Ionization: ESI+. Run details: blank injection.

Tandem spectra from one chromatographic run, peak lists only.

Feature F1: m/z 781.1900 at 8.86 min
[140.056,7],[143.106,4],[157.093,7],[187.100,7],[217.107,4],[223.062,4],[267.172,6],[282.816,4],[299.063,8],[301.053,4],[301.087,8],[336.976,4],[345.975,4],[355.062,6],[358.093,6],[358.812,5],[359.076,6],[369.788,4],[371.103,4],[373.091,8],[401.713,5],[409.249,5],[445.096,4],[445.696,4],[450.706,5],[467.313,4],[505.686,4],[506.092,5],[548.734,5],[554.272,6],[563.407,5],[602.959,4],[611.750,4],[613.016,5],[777.227,6],[781.186,100]

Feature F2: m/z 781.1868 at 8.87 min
[162.903,4],[190.911,10],[223.060,4],[225.046,8],[282.133,7],[284.830,8],[284.995,3],[302.807,4],[313.098,5],[321.239,5],[337.109,4],[356.083,5],[357.070,5],[371.105,5],[372.107,7],[382.882,6],[400.736,5],[422.219,4],[431.107,8],[433.096,5],[445.128,5],[446.119,4],[447.125,4],[448.909,4],[462.929,5],[464.687,6],[469.304,6],[482.707,5],[504.116,6],[624.577,4],[684.039,4],[685.609,4],[702.512,4],[736.569,4],[779.225,4],[781.189,100]

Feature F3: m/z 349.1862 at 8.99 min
[183.063,4],[231.136,4],[259.113,4],[264.964,4],[312.934,4],[326.081,6],[333.160,4],[347.092,3],[347.179,4],[347.333,4],[349.184,100]

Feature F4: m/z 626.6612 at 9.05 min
[190.899,9],[206.970,5],[229.924,5],[243.940,7],[245.938,6],[246.915,3],[248.914,6],[267.936,3],[269.943,3],[270.947,3],[282.831,3],[285.948,4],[330.967,4],[331.957,4],[394.970,10],[477.994,10],[478.985,3],[541.014,13],[542.022,3],[559.018,5],[622.027,8],[623.030,100],[624.034,23],[625.022,7]

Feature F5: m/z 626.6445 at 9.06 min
[190.903,15],[225.935,3],[243.940,6],[245.939,7],[246.926,4],[248.930,5],[274.932,4],[287.948,4],[289.944,7],[291.938,3],[310.973,3],[330.965,4],[331.964,4],[334.975,4],[352.963,4],[455.983,4],[458.002,3],[477.004,4],[478.998,5],[539.971,4],[541.011,17],[542.005,6],[559.022,3],[620.217,3],[623.029,100],[624.036,34],[625.037,9]

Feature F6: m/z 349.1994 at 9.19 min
[214.083,39],[292.195,46],[331.094,70],[347.196,100]

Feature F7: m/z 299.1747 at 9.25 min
[134.058,100],[184.889,55],[186.213,55],[190.896,86],[283.170,69]

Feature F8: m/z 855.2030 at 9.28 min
[154.990,6],[173.079,8],[191.896,7],[205.904,6],[225.037,9],[246.012,7],[267.127,6],[285.014,13],[286.011,7],[287.004,8],[299.056,12],[299.083,8],[317.133,8],[322.006,6],[322.180,6],[329.370,11],[354.312,6],[354.871,7],[355.050,8],[355.819,9],[358.069,10],[360.027,12],[371.059,10],[372.105,18],[373.099,21],[396.760,8],[429.086,7],[430.084,8],[447.123,11],[515.710,9],[518.942,6],[620.766,12],[621.633,7],[630.862,7],[690.005,7],[855.205,100]

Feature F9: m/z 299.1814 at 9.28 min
[109.104,7],[185.887,7],[255.137,5],[299.183,100]

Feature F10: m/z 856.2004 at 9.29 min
[86.060,9],[180.871,8],[190.900,12],[194.079,9],[208.182,10],[223.066,7],[224.208,9],[234.071,7],[281.039,6],[282.055,6],[286.997,9],[299.070,7],[301.058,6],[302.827,8],[335.213,7],[355.062,9],[358.079,7],[365.030,9],[371.118,7],[372.112,12],[373.103,10],[374.101,9],[383.208,12],[421.255,6],[448.120,13],[459.170,6],[521.725,6],[539.771,9],[641.887,6],[674.700,7],[676.746,6],[821.214,6],[833.696,7],[852.232,6],[852.551,7],[856.212,100]

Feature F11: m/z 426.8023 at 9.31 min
[80.946,34],[81.068,8],[90.975,100],[125.021,7],[125.126,6],[127.144,8],[129.987,6],[137.058,6],[143.110,8],[169.046,6],[174.096,6],[190.902,18],[203.035,9],[203.053,18],[203.127,8],[211.028,6],[235.148,6],[245.095,6],[259.092,10],[259.156,6],[261.134,10],[277.043,7],[284.811,31],[286.807,12],[287.138,6],[302.825,8],[340.976,6],[352.959,6],[369.120,6],[384.741,7],[401.970,6],[403.343,6],[409.395,12],[425.122,6],[425.213,46],[425.289,28]

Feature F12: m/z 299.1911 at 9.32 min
[183.138,82],[185.978,45],[187.076,41],[199.069,61],[217.060,64],[242.165,48],[252.092,45],[252.876,39],[253.184,100],[271.131,55],[283.153,50],[283.199,84],[297.175,64]

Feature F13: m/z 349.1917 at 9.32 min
[124.085,93],[143.085,79],[270.083,72],[283.906,100],[308.872,86]

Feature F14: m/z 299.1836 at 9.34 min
[91.056,6],[228.886,6],[231.974,5],[253.000,5],[253.175,14],[267.998,8],[279.228,5],[281.099,5],[297.132,7],[297.288,8],[299.182,100]

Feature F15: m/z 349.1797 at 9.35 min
[170.000,31],[206.898,35],[208.130,26],[235.104,34],[279.058,26],[292.123,32],[346.971,44],[347.179,100]

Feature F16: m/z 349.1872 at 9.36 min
[121.101,4],[207.891,5],[228.876,3],[293.123,4],[301.187,4],[330.171,3],[333.169,3],[347.187,3],[349.184,100]

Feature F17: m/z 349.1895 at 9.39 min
[120.986,19],[127.146,17],[135.973,30],[176.148,27],[181.052,27],[182.897,30],[207.071,21],[215.051,20],[242.849,24],[289.142,17],[292.932,17],[305.210,22],[347.168,100]

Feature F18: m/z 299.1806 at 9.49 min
[184.891,3],[185.112,4],[217.118,3],[227.098,4],[235.901,4],[253.176,4],[256.150,4],[266.994,4],[268.048,5],[281.012,6],[282.276,5],[283.165,3],[297.212,5],[299.183,100]

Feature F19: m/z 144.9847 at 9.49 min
[121.966,100],[123.964,5],[131.960,13],[134.958,4],[144.983,53]

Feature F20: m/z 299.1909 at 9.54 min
[90.976,67],[195.093,62],[242.847,64],[253.217,55],[294.062,43],[296.971,43],[297.239,100]

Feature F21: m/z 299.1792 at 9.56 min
[129.976,5],[137.138,7],[140.956,4],[153.049,5],[162.906,4],[183.066,4],[184.885,4],[199.059,5],[218.128,5],[221.105,5],[233.899,7],[237.180,8],[252.878,5],[253.037,4],[253.165,10],[254.182,5],[255.055,5],[280.170,4],[283.171,4],[285.158,5],[297.124,5],[297.236,9],[299.183,100]

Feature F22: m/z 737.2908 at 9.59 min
[143.076,5],[197.125,6],[217.105,7],[230.136,4],[237.077,5],[258.928,4],[272.941,4],[279.120,5],[307.216,5],[312.953,5],[326.966,6],[342.981,4],[345.124,5],[357.154,4],[389.209,4],[399.049,4],[420.721,5],[457.248,12],[483.215,4],[502.991,5],[534.967,5],[569.257,4],[569.385,100],[569.454,5],[570.318,4],[570.392,34],[571.391,10],[573.111,5],[584.406,6],[610.400,6],[614.894,4],[621.519,5],[681.247,4],[682.220,5],[693.733,4],[732.838,8]

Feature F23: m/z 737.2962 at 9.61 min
[158.963,6],[208.978,5],[252.828,5],[260.977,4],[274.928,5],[287.156,5],[396.832,5],[404.181,5],[412.992,4],[457.260,10],[480.115,4],[505.423,4],[569.322,6],[569.380,100],[569.457,6],[570.382,50],[571.391,7],[575.654,4],[595.010,4],[694.174,4],[720.279,6],[734.911,7],[735.101,12],[735.340,4]

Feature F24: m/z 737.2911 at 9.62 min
[184.981,6],[193.096,6],[198.125,7],[229.066,6],[232.064,4],[241.041,7],[246.002,6],[249.111,9],[255.085,4],[284.817,7],[345.137,7],[380.996,6],[388.865,4],[400.792,5],[457.251,5],[458.262,6],[534.950,6],[556.726,5],[569.380,100],[569.435,12],[570.290,5],[570.382,43],[571.334,5],[571.375,5],[587.491,5],[589.349,5],[679.447,5],[692.084,5]

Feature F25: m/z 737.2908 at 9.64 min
[135.007,5],[173.086,11],[174.934,5],[191.087,8],[192.071,5],[202.111,7],[218.099,6],[279.849,5],[326.194,6],[376.924,8],[389.073,5],[400.830,5],[401.003,6],[433.095,6],[457.246,16],[467.297,6],[521.928,6],[539.251,6],[566.347,6],[569.381,100],[569.479,7],[569.727,5],[570.386,19],[571.390,10],[587.397,5],[601.063,6],[602.282,6],[610.406,9],[689.490,6],[735.114,7],[735.166,8]

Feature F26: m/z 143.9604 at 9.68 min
[102.952,5],[103.954,6],[115.964,6],[121.942,5],[121.967,100],[131.960,11],[132.963,9]

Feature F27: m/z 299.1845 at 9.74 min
[82.944,9],[89.059,7],[90.978,7],[140.045,7],[225.099,7],[229.043,8],[232.985,6],[253.174,9],[257.175,7],[259.114,7],[269.916,6],[283.182,8],[297.202,5],[299.182,100]

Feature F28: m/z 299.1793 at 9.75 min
[89.058,7],[100.078,8],[130.000,5],[177.131,8],[181.958,8],[184.884,7],[217.163,12],[221.117,5],[253.173,8],[265.137,7],[280.166,6],[283.179,6],[297.210,5],[297.239,8],[299.182,100]

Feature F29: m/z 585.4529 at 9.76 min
[80.947,15],[82.945,7],[107.971,5],[190.908,6],[192.074,4],[196.101,4],[204.989,4],[208.910,5],[210.998,3],[214.000,4],[226.056,4],[226.950,4],[227.923,5],[237.148,4],[244.989,5],[248.865,6],[249.148,4],[250.857,4],[277.065,4],[316.967,4],[331.954,4],[351.967,5],[354.033,5],[419.005,4],[419.143,5],[419.766,8],[517.049,4],[529.390,4],[537.433,3],[542.013,4],[557.069,4],[558.058,3],[564.566,4],[567.332,5],[583.447,6],[585.446,100]

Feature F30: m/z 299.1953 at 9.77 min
[89.060,67],[129.988,64],[132.987,72],[194.097,64],[201.002,100],[211.131,78],[225.043,50],[229.146,72],[232.056,97],[232.144,53],[254.178,69],[283.184,56],[297.255,53]

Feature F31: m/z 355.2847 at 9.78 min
[95.048,10],[169.088,10],[184.890,7],[190.900,7],[197.074,7],[209.094,7],[218.920,6],[221.115,11],[222.912,11],[241.019,6],[247.075,8],[250.999,10],[288.125,9],[288.844,9],[311.878,5],[353.135,6],[355.281,100]

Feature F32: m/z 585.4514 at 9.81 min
[82.945,2],[126.090,2],[132.989,2],[148.048,2],[190.898,2],[221.130,2],[231.059,2],[236.992,2],[247.094,2],[248.858,2],[248.894,2],[258.896,2],[265.941,1],[281.185,2],[290.957,2],[312.978,2],[321.139,1],[346.931,2],[355.138,2],[370.943,1],[373.030,2],[383.846,2],[416.763,2],[416.952,2],[417.261,2],[418.203,2],[428.999,2],[501.875,2],[527.963,2],[530.364,2],[530.396,2],[539.030,2],[548.431,2],[550.923,2],[582.298,2],[585.451,100]

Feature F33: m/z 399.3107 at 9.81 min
[115.965,6],[117.960,8],[133.968,7],[135.969,9],[145.979,5],[148.962,14],[149.984,7],[190.900,10],[227.929,6],[233.082,7],[241.088,7],[254.925,6],[284.806,7],[295.160,8],[339.908,6],[351.974,9],[358.003,9],[362.715,9],[366.995,9],[372.002,5],[373.963,11],[378.005,9],[380.004,10],[382.970,5],[391.970,10],[397.125,6],[397.327,6],[399.309,100]

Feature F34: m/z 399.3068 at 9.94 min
[90.976,6],[119.954,5],[130.906,5],[133.978,12],[135.970,9],[149.983,20],[184.893,5],[191.901,5],[228.903,5],[247.928,5],[249.026,7],[265.970,6],[269.936,7],[309.936,5],[321.145,4],[331.957,6],[339.178,4],[343.019,5],[343.183,6],[353.089,4],[358.977,5],[369.993,7],[373.979,5],[379.000,7],[395.965,4],[396.106,6],[396.989,6],[397.291,4],[399.306,100]

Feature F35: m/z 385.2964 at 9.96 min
[80.946,8],[101.077,12],[129.969,9],[135.080,9],[176.985,10],[181.082,7],[196.073,5],[216.923,7],[219.072,6],[255.123,7],[276.045,8],[313.060,11],[329.165,9],[338.358,8],[367.349,8],[369.284,5],[383.277,24],[383.322,6],[385.292,100]

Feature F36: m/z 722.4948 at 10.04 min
[439.203,5],[495.270,7],[551.330,5],[552.339,5],[607.390,7],[608.391,3],[663.454,17],[664.459,9],[685.435,100],[686.437,25]

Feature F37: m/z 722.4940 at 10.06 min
[439.205,4],[495.268,9],[551.330,7],[607.396,9],[663.458,15],[664.458,4],[685.435,100],[686.439,24]

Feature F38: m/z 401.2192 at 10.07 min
[115.965,16],[117.960,16],[133.973,13],[193.007,11],[215.051,12],[217.048,8],[220.956,8],[265.898,8],[348.993,8],[349.244,16],[352.675,48],[353.182,22],[353.678,42],[353.993,7],[354.180,13],[354.679,16],[355.206,11],[358.986,9],[359.996,10],[367.000,8],[368.002,46],[368.708,8],[374.188,7],[377.005,12],[378.003,100],[378.199,13],[378.991,18],[380.710,8],[380.974,8],[387.014,32],[389.703,15],[390.207,9],[390.236,9],[390.705,16],[399.310,84],[401.214,23]

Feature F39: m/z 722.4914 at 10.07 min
[327.085,4],[383.143,6],[439.192,5],[495.260,12],[551.334,5],[607.391,3],[608.397,6],[663.447,9],[664.453,6],[685.437,100],[686.436,22]

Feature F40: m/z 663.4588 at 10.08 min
[90.977,4],[117.070,4],[173.078,5],[190.899,3],[251.043,10],[285.043,3],[293.139,2],[327.081,29],[328.073,3],[329.077,2],[342.147,2],[383.143,21],[384.150,5],[398.964,3],[439.116,3],[439.203,23],[440.208,15],[495.273,55],[496.270,32],[497.288,7],[551.275,6],[551.331,32],[552.325,15],[553.351,3],[558.224,3],[574.488,2],[596.018,2],[601.968,2],[603.270,2],[607.398,24],[608.395,26],[609.391,3],[610.402,3],[640.672,2],[661.070,5],[663.454,100]
